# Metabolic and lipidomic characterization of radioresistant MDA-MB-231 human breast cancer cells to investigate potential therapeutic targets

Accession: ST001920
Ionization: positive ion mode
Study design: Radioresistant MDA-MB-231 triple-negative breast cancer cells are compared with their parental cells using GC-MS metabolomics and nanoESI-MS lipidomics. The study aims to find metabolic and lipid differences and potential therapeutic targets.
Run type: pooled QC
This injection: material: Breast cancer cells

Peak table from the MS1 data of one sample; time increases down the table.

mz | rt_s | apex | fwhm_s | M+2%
612.5 | 66 | 1.5e4 | 3 | -
841.0 | 66 | 1.2e4 | 5 | -
985.1 | 66 | 1.9e4 | 5 | -
798.8 | 66 | 1.6e4 | 1 | -
795.6 | 66 | 1.5e4 | 5 | -
832.3 | 66 | 1.4e4 | 1 | -
625.3 | 66 | 1.4e4 | 1 | -
630.7 | 66 | 1.3e4 | 3 | -
684.7 | 66 | 1.2e4 | 3 | -
702.2 | 66 | 1.2e4 | 1 | -
1039.4 | 66 | 1.2e4 | 3 | -
663.1 | 66 | 1.2e4 | 2 | -
793.1 | 66 | 1.1e4 | 1 | -
522.4 | 67 | 1.4e4 | 7 | -
591.0 | 67 | 1.3e4 | 5 | -
601.0 | 67 | 1.3e4 | 2 | -
742.3 | 67 | 1.3e4 | 0 | -
1053.7 | 67 | 1.2e4 | 1 | -
688.2 | 67 | 1.2e4 | 5 | -
628.5 | 67 | 1.1e4 | 3 | -
733.4 | 67 | 2.4e4 | 3 | -
810.5 | 67 | 1.9e4 | 5 | -
825.2 | 67 | 1.7e4 | 4 | -
1034.7 | 67 | 1.7e4 | 18 | -
896.4 | 67 | 1.5e4 | 2 | -
1044.4 | 67 | 1.4e4 | 2 | -
622.8 | 67 | 1.3e4 | 5 | -
850.9 | 67 | 1.2e4 | 1 | -
1025.9 | 67 | 1.1e4 | 2 | -
657.2 | 67 | 1.1e4 | 3 | -
562.8 | 67 | 2.2e4 | 1 | -
593.1 | 67 | 1.9e4 | 2 | -
896.0 | 67 | 1.5e4 | 2 | -
774.0 | 67 | 1.3e4 | 2 | -
627.8 | 67 | 1.3e4 | 1 | -
752.4 | 67 | 1.3e4 | 2 | -
1155.8 | 67 | 1.2e4 | 1 | -
626.1 | 67 | 1.2e4 | 1 | -
616.4 | 67 | 1.1e4 | 1 | -
821.1 | 67 | 2.0e4 | 6 | -
